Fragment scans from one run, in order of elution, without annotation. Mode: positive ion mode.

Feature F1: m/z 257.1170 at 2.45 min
major [over 30%]	257.1173
moderate [10 to 30%]	239.1613 211.0101 204.0872 189.0764 182.0673 160.0501 145.0568 143.1428 130.0424
minor [up to 10%]	201.0402 189.0377

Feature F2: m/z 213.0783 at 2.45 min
major [over 30%]	213.0764
moderate [10 to 30%]	138.0314
minor [up to 10%]	206.0235 205.0115 204.0276 202.0766 196.1300 194.9434 193.0113 191.0651 182.0553 179.0017 177.0901 169.1403 168.1358 161.9870 160.9893 160.0438 158.9741 147.1012 147.0344 89.0570

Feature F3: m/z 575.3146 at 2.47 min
major [over 30%]	390.2005 205.0920
moderate [10 to 30%]	409.1890 390.7009 207.0887
minor [up to 10%]	573.1727 572.2966 530.6105 517.8716 508.8398 464.8057 452.5418 437.9594 435.8455 391.2010 385.9645 384.0660 371.0184 347.2058 344.1864 321.1238 312.1061 273.0752 249.1122 233.0694 233.0228 225.9892 183.0801

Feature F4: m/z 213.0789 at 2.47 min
major [over 30%]	213.0774 205.0133 202.0825 167.0229 133.9766
moderate [10 to 30%]	208.1319 206.9845 191.0637 182.0633 163.0732 160.0472 147.0326 138.0312 134.9449 131.0017 107.0684
minor [up to 10%]	114.0508 104.9241

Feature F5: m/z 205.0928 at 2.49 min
major [over 30%]	205.0912
moderate [10 to 30%]	183.0787
minor [up to 10%]	198.0936 190.0467 189.0493 174.0752 163.0321 161.0650 152.0585 139.0501 138.0444

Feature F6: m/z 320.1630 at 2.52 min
major [over 30%]	320.1625 163.0517
moderate [10 to 30%]	181.0627 135.0569
minor [up to 10%]	318.2380 298.1418 298.0975 288.1190 284.1792 282.9052 275.1433 273.1455 266.1816 257.0482 248.0937 245.8862 203.0748 187.0474 165.0671 164.0526 159.0982 143.0710

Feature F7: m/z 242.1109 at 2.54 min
major [over 30%]	242.1087
moderate [10 to 30%]	239.9386 225.0240 224.0601 195.1195 189.0430 167.0666 145.0396 145.0205 107.0516
minor [up to 10%]	239.8309 238.8749 223.1324 220.1244 195.1737

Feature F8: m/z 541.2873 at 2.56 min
major [over 30%]	541.2854
moderate [10 to 30%]	539.1886 507.4999
minor [up to 10%]	539.3356 539.2756 529.5688 523.8777 516.4531 502.1583 499.1476 498.8351 483.1797 479.2467 463.9983 453.2000 447.0098 440.9466 430.3971 412.1539 410.8380 395.4864 367.1076 365.1114 243.1079 205.1917 176.0740 130.1588 108.0550

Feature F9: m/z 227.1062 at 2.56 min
major [over 30%]	227.1045
moderate [10 to 30%]	205.0912
minor [up to 10%]	225.0601 218.0999 213.9235 209.9505 207.0560 206.0907 204.0800 196.0875 190.0491 189.0442 185.0720 184.0841 183.0789 174.0769 163.0286 162.0695 161.0634 154.0722 152.0600 145.0179 139.0508 130.0435 117.0407

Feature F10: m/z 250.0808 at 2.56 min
major [over 30%]	250.0775 237.0303 201.0048 193.0639 107.0485
moderate [10 to 30%]	229.0244 219.0477 195.0593 193.0245 187.0376 186.9166 157.9880 98.9749
minor [up to 10%]	239.0351 231.0190 222.0236 219.0234 213.9171 205.0059 195.1281 185.0625 177.0174 175.0086 170.9946 138.0991 116.0777 97.0270 96.0789

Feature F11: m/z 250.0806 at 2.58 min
major [over 30%]	250.0780 193.0583 107.0495
moderate [10 to 30%]	241.0757 219.0260 212.9182 205.0501 202.0666 201.0083 199.0289 189.0110 177.0081 165.0105 161.0140 149.0980 137.1679 137.0000 115.0395 97.0274
minor [up to 10%]	237.0286 195.0160 178.9302 169.0150 158.9957 133.0887 133.0449 98.9761

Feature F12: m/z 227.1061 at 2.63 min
major [over 30%]	227.1029 205.0877
moderate [10 to 30%]	209.9512 209.0582 207.0529 189.0468 184.9714 173.1321 167.9209 165.0038 164.0306 127.0734 115.9621

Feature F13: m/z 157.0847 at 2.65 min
major [over 30%]	157.0829 95.0853
moderate [10 to 30%]	150.9675 138.9892 125.0003 85.0657 83.0501

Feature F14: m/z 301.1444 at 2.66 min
major [over 30%]	299.2706 291.1329 278.8875 276.8924 274.0604 273.9342 256.1852 250.0789 245.0945 239.0888 211.0909 209.1891 204.0876 190.1208 180.1488 178.0495

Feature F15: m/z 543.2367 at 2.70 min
major [over 30%]	497.2270
moderate [10 to 30%]	498.2336 277.0956 249.1174
minor [up to 10%]	543.2356 499.2280 466.8619 453.1984 409.1731 408.8723 391.1708 389.9449 365.1531 347.1392 321.1285 251.0849 250.1216 249.0427 248.7520 233.0690 207.0546 189.0428 177.0397

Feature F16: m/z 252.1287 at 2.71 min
major [over 30%]	250.1303 234.9498 198.9348 193.0638 129.0527
moderate [10 to 30%]	250.1081 237.0685 236.0180 235.9578 228.0580 219.0800 211.0533 210.0507 208.0056 206.1093 199.9272 199.0913 198.0924 189.0397 185.9137 184.0761 175.0551 173.9333 169.0737 155.0749 154.0744 134.0904
minor [up to 10%]	216.9390

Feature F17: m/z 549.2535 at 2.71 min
major [over 30%]	481.2638
moderate [10 to 30%]	534.3307 533.3159 503.2382 501.2199 483.2715 482.2661 324.1433 145.0879
minor [up to 10%]	530.8469 519.5103 505.2508 501.3038 484.2910 460.8613 459.2842 452.9199 437.1200 426.1273 388.8894 354.8244 346.1753 311.1998 226.0646 204.1186 187.0096 168.1033 137.0669

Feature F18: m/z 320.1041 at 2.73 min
major [over 30%]	320.1016 303.0980 270.0148 249.1119 224.0757 187.0730 98.9756
moderate [10 to 30%]	311.1220 306.0231 302.1633 295.0461 292.1406 291.1587 276.9484 275.0581 272.9857 270.1868 265.1395 265.1256 265.0445 251.0219 233.1075 219.1009 198.0599 183.0472 181.0370 121.0653 100.9739

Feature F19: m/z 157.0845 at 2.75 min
major [over 30%]	157.0831
moderate [10 to 30%]	133.9820 126.0442 124.9749 95.0851
minor [up to 10%]	147.9893 123.0804 102.9749

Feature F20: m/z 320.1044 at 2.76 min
major [over 30%]	318.1512 302.1743 300.1434 300.1166 290.9684 272.0688 269.0106 252.1424 251.9035 249.1144 188.0761 181.0506 177.0036 167.0666 131.0040 120.0772 116.0615
moderate [10 to 30%]	311.0023 308.9669 292.9330 208.0858 207.0522
minor [up to 10%]	293.0488

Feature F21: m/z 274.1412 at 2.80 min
major [over 30%]	274.1429 272.1389
moderate [10 to 30%]	263.1072 257.9803 257.2447 254.9539 251.1093 238.0633 237.0660 232.9307 154.0826 133.1117 121.0398
minor [up to 10%]	255.9529 255.0818 250.1324 219.0943 199.0852 193.0729 157.0445

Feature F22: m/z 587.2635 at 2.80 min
major [over 30%]	541.2537
moderate [10 to 30%]	542.2543 497.2244 233.0671
minor [up to 10%]	585.2717 559.2061 543.2728 537.7791 534.2668 525.2825 521.7631 499.1869 465.5179 453.9441 410.1667 409.1749 386.9140 347.1424 321.1201 304.1207 303.1328 303.1153 300.9208 277.1024 243.0470 234.0651 207.0529 157.0578

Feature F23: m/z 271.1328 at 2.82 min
major [over 30%]	271.1315
moderate [10 to 30%]	249.1176 234.9533 233.0710
minor [up to 10%]	266.0463 262.1220 255.1380 253.1699 253.1089 252.9673 251.0877 237.0291 236.9507 235.9431 231.0534 229.1480 229.0453 227.1043 218.0991 215.0573 200.0853 197.0900 183.0797 166.0878 160.0599 121.0882 119.0881 105.0708

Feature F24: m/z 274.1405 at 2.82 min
major [over 30%]	274.1444 258.1078 257.2554 257.0266 251.1088 224.9047 221.9051 216.9363 155.0669
moderate [10 to 30%]	237.1667 201.0706 196.9138

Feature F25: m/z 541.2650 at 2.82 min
major [over 30%]	541.2720 539.2835
moderate [10 to 30%]	510.5023 498.4925 497.1595 496.5319 482.9393 481.2610 374.3133 349.1816 348.1729 320.9119 278.9646 256.1084 202.0843 196.0700
minor [up to 10%]	507.5116 450.8770 425.0752 413.1961 392.8311 385.2553 385.0998 321.1183 306.8649 259.1114 201.0954 140.0790

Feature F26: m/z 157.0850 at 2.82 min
major [over 30%]	157.0838
minor [up to 10%]	143.0051 134.9592 133.9739 124.9720 123.0787 95.0839

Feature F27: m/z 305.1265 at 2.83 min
major [over 30%]	303.2247 303.1370 287.1512 287.0807 285.0340 282.1251 278.1057 275.0845 269.1076 267.1370 260.9255 251.0825 238.1495 233.0718 230.0263 214.1102 168.1289 146.0606 141.0311 137.0962
moderate [10 to 30%]	303.1597 288.1182 285.2812 239.1428 233.1640 229.1226 212.1595 150.0981

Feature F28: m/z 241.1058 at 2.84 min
major [over 30%]	241.1054
moderate [10 to 30%]	222.0671 180.0228 168.1072 153.0895 152.0925
minor [up to 10%]	233.0700 233.0255 231.9476 223.1906 195.1067 172.9904

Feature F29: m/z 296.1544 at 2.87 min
major [over 30%]	296.1523
moderate [10 to 30%]	294.1468
minor [up to 10%]	286.1524 282.0862 281.0875 280.0895 275.1772 273.1230 272.1262 253.0934 252.0801 251.9015 241.0666 237.0846 229.1025 223.0715 219.0860 197.1004 194.0659 189.0423 186.0541 181.0514 151.0346 133.0875 111.0414 89.0885

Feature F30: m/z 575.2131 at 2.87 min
major [over 30%]	575.2100 572.3214
moderate [10 to 30%]	573.3199
minor [up to 10%]	573.1594 572.2061 571.3148 529.1497 528.2670 527.1221 495.1491 469.1261 444.4661 443.1727 431.4995 415.1440 412.1491 363.3444 324.0903 301.1258 300.1211 278.0652 252.1674 249.1133 248.1062 233.0564 232.1388 160.9880 133.0874

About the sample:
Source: Homo sapiens
MS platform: maXis
Sample: method: C18 reverse phase, ESI positive, maXis; material: facial skin swab; extract: ethanol-water 1:1; clinical group: healthy
Project: Shiseido skin samples
Repository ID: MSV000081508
